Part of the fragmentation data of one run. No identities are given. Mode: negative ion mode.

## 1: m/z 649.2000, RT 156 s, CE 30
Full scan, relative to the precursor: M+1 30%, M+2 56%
MZ | 613.232 | 531.172 | 643.168 | 607.188 | 356.992 | 535.174 | 611.194 | 563.198 | 567.201 | 577.257 | 549.185 | 607.159 | 575.146 | 607.238 | 534.152 | 579.181 | 374.993 | 535.146
relative abundance | 100 | 23 | 18 | 18 | 16 | 12 | 10 | 5 | 3 | 3 | 2 | 2 | 1 | 1 | 1 | 1 | 1 | 1

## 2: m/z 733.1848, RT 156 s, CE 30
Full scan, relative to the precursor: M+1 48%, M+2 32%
MZ | 124.990 | 572.244 | 122.974 | 613.231 | 122.983 | 660.141
relative abundance | 100 | 6 | 4 | 3 | 3 | 1

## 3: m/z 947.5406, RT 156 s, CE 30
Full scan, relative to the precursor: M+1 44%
MZ | 947.544 | 887.567 | 911.575 | 909.568 | 633.359
relative abundance | 100 | 1 | 1 | 1 | 1

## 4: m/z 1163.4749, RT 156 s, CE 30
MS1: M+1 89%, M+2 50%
MZ | 1163.481 | 555.286 | 947.545
relative abundance | 100 | 85 | 9

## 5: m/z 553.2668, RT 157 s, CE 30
MZ | 553.268 | 299.042 | 286.046 | 442.093
relative abundance | 100 | 3 | 2 | 1

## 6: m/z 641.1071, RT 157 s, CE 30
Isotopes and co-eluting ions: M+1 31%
MZ | 553.282 | 148.003 | 614.327 | 614.310 | 148.009
relative abundance | 100 | 72 | 63 | 42 | 10

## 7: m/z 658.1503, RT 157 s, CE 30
MZ | 622.169 | 658.146 | 578.173 | 578.195 | 546.148 | 547.152 | 563.147 | 640.191 | 622.211 | 455.397 | 141.059 | 590.159 | 608.396 | 519.168 | 518.173
relative abundance | 100 | 94 | 23 | 23 | 19 | 11 | 10 | 9 | 8 | 7 | 6 | 4 | 3 | 3 | 2

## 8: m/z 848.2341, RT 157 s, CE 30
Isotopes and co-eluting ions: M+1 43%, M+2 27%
MZ | 804.241 | 607.176 | 607.211 | 804.277 | 196.061 | 798.535 | 814.595 | 531.159 | 563.181 | 166.041 | 240.060 | 531.189
relative abundance | 100 | 92 | 87 | 74 | 73 | 41 | 36 | 33 | 20 | 19 | 13 | 10

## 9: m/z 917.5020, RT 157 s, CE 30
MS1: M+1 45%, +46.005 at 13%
MZ | 917.513 | 897.523 | 379.121 | 857.599 | 397.138 | 633.360
relative abundance | 100 | 8 | 6 | 3 | 1 | 1

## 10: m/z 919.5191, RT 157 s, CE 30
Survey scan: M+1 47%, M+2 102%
MZ | 919.524 | 883.557 | 275.201 | 655.330
relative abundance | 100 | 1 | 1 | 1

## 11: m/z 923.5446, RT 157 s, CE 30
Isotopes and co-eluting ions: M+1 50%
MZ | 923.551 | 919.525 | 887.541 | 885.545
relative abundance | 100 | 1 | 1 | 1

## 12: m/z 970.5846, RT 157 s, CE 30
MZ | 923.558 | 674.349 | 397.137 | 910.547 | 910.585 | 275.201 | 967.349
relative abundance | 100 | 26 | 19 | 17 | 16 | 16 | 12

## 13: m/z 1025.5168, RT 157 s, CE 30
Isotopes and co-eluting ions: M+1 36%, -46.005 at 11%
MZ | 1025.528 | 970.535 | 397.135 | 315.201 | 970.510 | 673.340 | 971.547 | 987.557 | 971.512 | 971.563 | 910.574 | 713.298 | 379.124 | 289.180 | 415.146 | 297.185
relative abundance | 100 | 5 | 3 | 3 | 2 | 2 | 2 | 1 | 1 | 1 | 1 | 1 | 1 | 1 | 1 | 1

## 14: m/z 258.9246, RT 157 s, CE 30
MZ | 214.920
relative abundance | 100

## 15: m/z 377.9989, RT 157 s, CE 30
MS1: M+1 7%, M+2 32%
MZ | 129.992 | 159.021 | 136.976 | 243.965 | 110.961 | 166.953 | 216.963 | 85.966 | 133.003 | 131.026 | 247.997 | 220.996 | 162.994
relative abundance | 100 | 81 | 72 | 59 | 57 | 37 | 28 | 22 | 16 | 16 | 7 | 7 | 6

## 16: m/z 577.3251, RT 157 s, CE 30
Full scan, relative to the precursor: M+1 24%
MZ | 462.302 | 550.317 | 490.295 | 284.978 | 541.225 | 302.987 | 577.317 | 514.277 | 505.237 | 304.990 | 212.953 | 533.169 | 210.941 | 539.239 | 228.954 | 393.227
relative abundance | 100 | 92 | 7 | 5 | 5 | 4 | 4 | 3 | 2 | 2 | 2 | 2 | 1 | 1 | 1 | 1

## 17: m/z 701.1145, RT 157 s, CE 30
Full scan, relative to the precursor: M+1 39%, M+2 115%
MZ | 92.928 | 531.170 | 665.139 | 643.170 | 607.172 | 629.168 | 643.145 | 667.201 | 665.093 | 623.172 | 589.110 | 589.148 | 576.249 | 561.170 | 657.369 | 607.133
relative abundance | 100 | 44 | 21 | 20 | 19 | 11 | 9 | 7 | 7 | 7 | 7 | 7 | 6 | 6 | 5 | 4

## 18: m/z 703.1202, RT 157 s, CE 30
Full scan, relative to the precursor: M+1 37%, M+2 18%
MZ | 94.924 | 667.172 | 667.132 | 92.928 | 607.202 | 591.138 | 591.153 | 531.171 | 627.111 | 623.167 | 547.152 | 589.112 | 578.132 | 609.125 | 94.980 | 665.142 | 563.194 | 665.220 | 591.175
relative abundance | 100 | 54 | 44 | 25 | 23 | 23 | 23 | 18 | 14 | 14 | 11 | 9 | 9 | 7 | 6 | 5 | 5 | 2 | 2

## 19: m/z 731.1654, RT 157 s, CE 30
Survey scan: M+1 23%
MZ | 122.976 | 695.343 | 94.980 | 693.189 | 668.206
relative abundance | 100 | 19 | 14 | 9 | 9

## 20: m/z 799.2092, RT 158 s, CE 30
MZ | 609.199 | 531.172 | 707.197 | 737.211 | 727.104 | 129.017 | 191.026 | 737.235 | 703.100
relative abundance | 100 | 93 | 90 | 83 | 55 | 46 | 28 | 18 | 18

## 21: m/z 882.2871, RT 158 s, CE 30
MZ | 882.284 | 274.091 | 757.398 | 832.441 | 198.076 | 273.051 | 92.926 | 607.180
relative abundance | 100 | 26 | 17 | 7 | 7 | 4 | 4 | 3

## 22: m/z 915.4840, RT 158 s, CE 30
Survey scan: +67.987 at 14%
MZ | 915.482 | 609.189 | 612.169
relative abundance | 100 | 11 | 8

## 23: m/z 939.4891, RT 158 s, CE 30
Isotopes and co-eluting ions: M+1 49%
MZ | 939.487 | 936.498 | 903.529
relative abundance | 100 | 5 | 2

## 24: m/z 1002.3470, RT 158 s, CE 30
MZ | 734.252 | 877.285 | 877.328 | 939.492 | 966.568 | 144.064 | 746.268 | 269.115 | 975.390
relative abundance | 100 | 32 | 27 | 25 | 11 | 11 | 10 | 9 | 6

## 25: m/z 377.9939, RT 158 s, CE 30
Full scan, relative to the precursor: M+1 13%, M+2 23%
MZ | 136.976 | 129.992 | 159.020 | 243.969 | 166.949 | 110.962 | 216.961 | 134.049 | 218.977 | 180.965 | 162.998 | 124.084 | 85.966 | 164.978
relative abundance | 100 | 87 | 85 | 74 | 65 | 56 | 35 | 27 | 26 | 24 | 23 | 20 | 16 | 11

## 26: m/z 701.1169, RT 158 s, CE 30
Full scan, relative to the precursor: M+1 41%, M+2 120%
MZ | 92.927 | 643.170 | 625.060 | 665.123 | 665.184 | 665.091 | 665.145 | 607.117 | 255.229 | 641.168 | 531.153 | 607.160 | 635.129 | 607.132 | 531.191 | 531.170
relative abundance | 100 | 60 | 49 | 41 | 41 | 38 | 33 | 15 | 14 | 10 | 9 | 7 | 5 | 5 | 5 | 5

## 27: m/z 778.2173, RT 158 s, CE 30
MZ | 643.163 | 607.184 | 134.048 | 641.114 | 742.248 | 531.175 | 742.230 | 531.150
relative abundance | 100 | 10 | 2 | 2 | 2 | 2 | 1 | 1

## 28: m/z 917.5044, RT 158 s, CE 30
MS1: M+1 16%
MZ | 917.504 | 897.501 | 897.540 | 857.554
relative abundance | 100 | 4 | 4 | 2

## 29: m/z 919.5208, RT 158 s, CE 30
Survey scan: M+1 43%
MZ | 919.527 | 883.546 | 625.352 | 607.336 | 397.136 | 916.595
relative abundance | 100 | 1 | 1 | 1 | 1 | 1

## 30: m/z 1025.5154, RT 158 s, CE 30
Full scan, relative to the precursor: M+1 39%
MZ | 1025.529 | 919.523 | 971.557 | 315.195 | 971.523 | 989.533 | 397.124 | 397.135 | 673.337 | 969.537 | 919.489 | 919.569 | 695.313 | 297.187 | 415.155 | 713.337
relative abundance | 100 | 3 | 3 | 2 | 2 | 2 | 1 | 1 | 1 | 1 | 1 | 1 | 1 | 1 | 1 | 1

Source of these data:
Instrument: ABI Sciex 6600 TripleTOF
Preparation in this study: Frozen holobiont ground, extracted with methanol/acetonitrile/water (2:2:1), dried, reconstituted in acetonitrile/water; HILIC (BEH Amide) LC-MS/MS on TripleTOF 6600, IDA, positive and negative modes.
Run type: pooled QC
Method: HILIC, negative mode
Run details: material: Holobiont; sample source: holobiont; chromatography: HILIC; ACQUITY UPLC BEH Amide (100 x 2.1mm,1.7um)
Title: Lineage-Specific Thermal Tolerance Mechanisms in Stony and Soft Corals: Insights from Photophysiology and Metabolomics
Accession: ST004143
